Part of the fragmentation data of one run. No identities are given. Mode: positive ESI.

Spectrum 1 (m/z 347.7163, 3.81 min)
86.0980,515
110.0734,999
120.0811,558
157.0630,359
159.0949,480
159.1175,359
209.1024,476
223.1568,739
225.1243,385
242.1512,459
251.1499,593
302.1689,463
334.1906,415
344.1721,359

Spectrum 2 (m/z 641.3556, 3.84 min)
159.0905,369
215.1381,298
226.0766,190
229.1505,364
272.1587,183
284.1260,206
375.1404,211
412.2527,208
415.2175,999
416.2200,306
474.2006,196
574.2848,224
596.3477,419
637.8785,201

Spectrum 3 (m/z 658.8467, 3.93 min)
171.1146,409
171.1521,356
201.0846,999
215.1408,724
261.1576,490
263.1334,453
304.1600,409
314.1705,388
328.2307,461
376.1813,481
495.2780,437
569.8157,417
633.2907,392
658.8535,501

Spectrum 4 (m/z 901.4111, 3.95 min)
279.1187,207
300.1576,193
318.1653,999
319.1671,272
419.1740,232
437.1938,191
465.2310,224
495.2045,268
552.2592,290
566.2388,534
567.2385,264
584.2525,213
585.2454,351
901.4067,691

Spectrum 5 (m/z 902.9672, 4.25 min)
183.0873,65
221.1812,68
334.1729,82
356.1589,67
357.2129,999
358.2139,86
359.2163,103
359.2492,101
538.2784,63
710.4516,69
841.4189,71
900.4125,105
901.3979,72
902.9752,130

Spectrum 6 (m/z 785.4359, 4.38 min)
462.2649,248
480.2790,999
481.2828,501
482.2832,211
498.2872,210
499.2891,281
502.2667,228
516.2972,171
517.3055,140
536.2653,189
537.2647,185
538.2805,993
539.2855,339
540.2751,159

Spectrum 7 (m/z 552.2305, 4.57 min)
86.0962,95
157.0606,100
201.1226,99
212.1060,83
229.1554,137
244.1284,70
266.0404,65
302.1230,68
315.1646,86
416.2251,67
502.2258,69
520.2756,68
534.2231,93
552.2286,999

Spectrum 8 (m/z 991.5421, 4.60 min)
203.1011,149
280.1449,168
288.1566,133
403.1978,452
464.2814,247
475.3203,153
496.2721,999
497.2737,736
498.2703,371
588.3707,307
596.3067,141
728.8010,133
806.3974,160
870.5573,172

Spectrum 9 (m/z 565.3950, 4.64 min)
110.0704,128
130.0691,77
132.0809,116
167.0859,77
175.1188,90
184.1591,76
191.0638,83
196.0555,76
228.1340,110
337.1078,81
344.9930,79
471.8026,76
547.3969,104
565.3966,999

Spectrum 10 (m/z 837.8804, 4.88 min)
177.8928,121
240.9284,114
279.1342,999
280.1354,161
280.1880,130
399.2945,126
448.2228,123
479.2405,112
493.2405,112
532.2362,119
566.7938,117
617.2236,112
753.4495,119
786.8892,125

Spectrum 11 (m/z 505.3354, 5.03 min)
110.0710,123
120.0845,181
126.0962,170
131.0411,138
155.1190,147
177.1326,134
181.1581,140
272.1804,138
322.1211,129
351.6606,143
416.1517,129
479.0795,123
488.0799,127
505.3362,999

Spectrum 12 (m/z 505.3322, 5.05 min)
84.0810,137
118.0847,142
140.0684,137
145.1817,137
171.1209,142
199.1459,150
201.1213,126
222.0865,131
227.1900,214
305.8626,159
327.0341,142
388.3128,129
438.1963,126
505.3355,999

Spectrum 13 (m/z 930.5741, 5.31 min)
143.1149,80
148.0023,88
391.2953,129
397.2713,353
429.1881,107
486.2689,99
500.7253,93
504.2748,264
505.2682,96
522.2842,999
523.2913,399
524.2903,207
541.2950,85
675.8711,79

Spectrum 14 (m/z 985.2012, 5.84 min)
164.1720,62
186.8748,68
198.1570,65
215.1389,999
215.1683,112
216.1404,88
286.1765,115
373.2097,68
486.3071,86
502.2570,62
725.9490,64
840.9337,68
876.9825,64
974.5493,64

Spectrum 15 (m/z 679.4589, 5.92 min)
100.9700,119
106.0684,150
169.1373,137
187.1165,145
228.0416,121
359.1806,152
390.1636,127
390.9847,149
488.2732,125
510.3164,121
517.0021,127
530.4171,127
589.2235,129
679.4616,999

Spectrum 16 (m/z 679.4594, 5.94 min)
151.9828,158
209.1312,158
337.2318,153
359.1320,188
369.2834,183
380.0994,156
447.1716,166
469.2928,163
474.2495,203
482.7416,151
501.2964,250
502.3727,153
622.7725,198
679.4590,999

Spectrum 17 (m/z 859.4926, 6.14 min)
86.0962,121
110.9486,107
180.9256,151
213.1601,109
343.1236,107
358.2662,111
362.1974,115
437.1922,999
438.2035,285
459.2662,127
480.3426,117
544.0369,105
681.0287,107
695.3796,269

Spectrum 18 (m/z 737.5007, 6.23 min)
86.0971,124
147.0462,110
148.0628,106
185.0935,112
312.3839,145
437.1884,115
438.1934,149
447.2342,106
453.2405,107
548.2124,107
581.2765,138
589.8337,113
735.4476,107
737.5010,999

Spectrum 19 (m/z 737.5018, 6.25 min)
86.0959,112
117.0901,105
185.1612,198
255.1465,107
258.1490,102
296.1305,103
309.2405,102
436.0599,107
437.1999,313
494.2566,140
527.2585,102
564.3207,117
679.2397,103
737.5002,999

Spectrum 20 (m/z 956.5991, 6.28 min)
134.9173,83
168.0421,118
403.2285,91
415.2870,98
505.2411,83
506.2496,89
540.3104,83
547.9892,87
562.9949,101
564.3065,999
565.3094,321
566.3032,105
568.7357,80
782.6457,82

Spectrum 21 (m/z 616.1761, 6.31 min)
103.0479,118
152.0830,124
167.0958,105
173.1339,133
195.0877,107
221.1302,113
283.0197,184
290.0724,103
303.1149,103
431.2491,154
447.2086,102
557.1580,255
558.1679,120
616.1760,999

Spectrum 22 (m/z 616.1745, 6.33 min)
133.9675,91
157.1101,81
185.1204,88
209.1969,81
265.1425,80
267.2961,75
337.2693,86
443.3454,77
472.3026,86
512.2756,95
557.1608,501
557.2550,106
558.1622,172
616.1715,999

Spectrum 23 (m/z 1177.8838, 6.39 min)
136.1228,103
284.1714,117
357.2795,999
358.2781,198
375.2894,414
376.2913,290
494.3224,206
516.3137,123
517.3082,132
767.5788,143
785.5909,546
786.5951,289
787.5934,169
1167.7225,117

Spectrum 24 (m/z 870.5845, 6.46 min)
104.1089,144
184.0712,364
216.1394,149
337.2733,999
337.3406,149
338.2751,278
400.1603,133
478.2957,242
483.2402,342
484.7911,138
525.6887,131
542.3187,748
543.3229,144
615.8160,138

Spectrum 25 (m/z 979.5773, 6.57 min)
184.0756,175
337.2746,230
343.2339,166
361.2726,295
460.2853,277
461.2841,160
478.2917,999
479.2935,484
484.2898,148
486.2900,130
502.2901,869
503.3015,202
520.3408,441
542.3203,403

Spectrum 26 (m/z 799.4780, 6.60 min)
86.0961,147
102.1098,174
104.1052,591
314.2805,174
373.8621,147
520.3365,536
521.3351,314
542.3234,999
542.4766,151
543.3304,316
544.3412,304
795.5400,170
796.5499,274
799.4714,161

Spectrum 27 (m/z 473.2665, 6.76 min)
120.9697,199
136.9313,166
154.9675,154
176.9890,166
195.0034,351
210.9700,187
228.9802,129
308.9429,146
313.2730,459
335.2513,216
415.2236,152
433.2321,999
434.2357,201
467.2101,129

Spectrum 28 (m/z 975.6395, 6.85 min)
104.1106,60
184.0715,117
185.1122,21
373.2276,23
478.3221,50
496.3390,999
496.4051,43
497.3414,253
497.4108,23
498.3425,96
518.3174,71
519.4404,21
520.3358,30
522.3484,25

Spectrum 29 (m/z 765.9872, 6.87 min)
104.1067,353
184.0782,107
330.9886,103
459.2372,137
496.2550,100
496.3403,321
497.3433,223
518.3174,999
518.3965,123
519.3223,328
520.3229,109
544.3304,104
762.9880,117
763.4662,118

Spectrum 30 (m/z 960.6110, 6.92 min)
184.0726,27
339.2894,201
339.3368,24
340.2942,92
419.2548,44
462.2967,172
463.3018,45
480.3079,999
481.3127,230
482.3167,27
482.3617,31
496.3409,27
522.3549,140
523.3586,38

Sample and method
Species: Mus musculus
Instrument: maXis
Run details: sex: female; extract: ethanol-water (9:1); health: healthy; method: extraction ethanol-water (9:1); C18 positive ESI; genotype: specific pathogen free
Data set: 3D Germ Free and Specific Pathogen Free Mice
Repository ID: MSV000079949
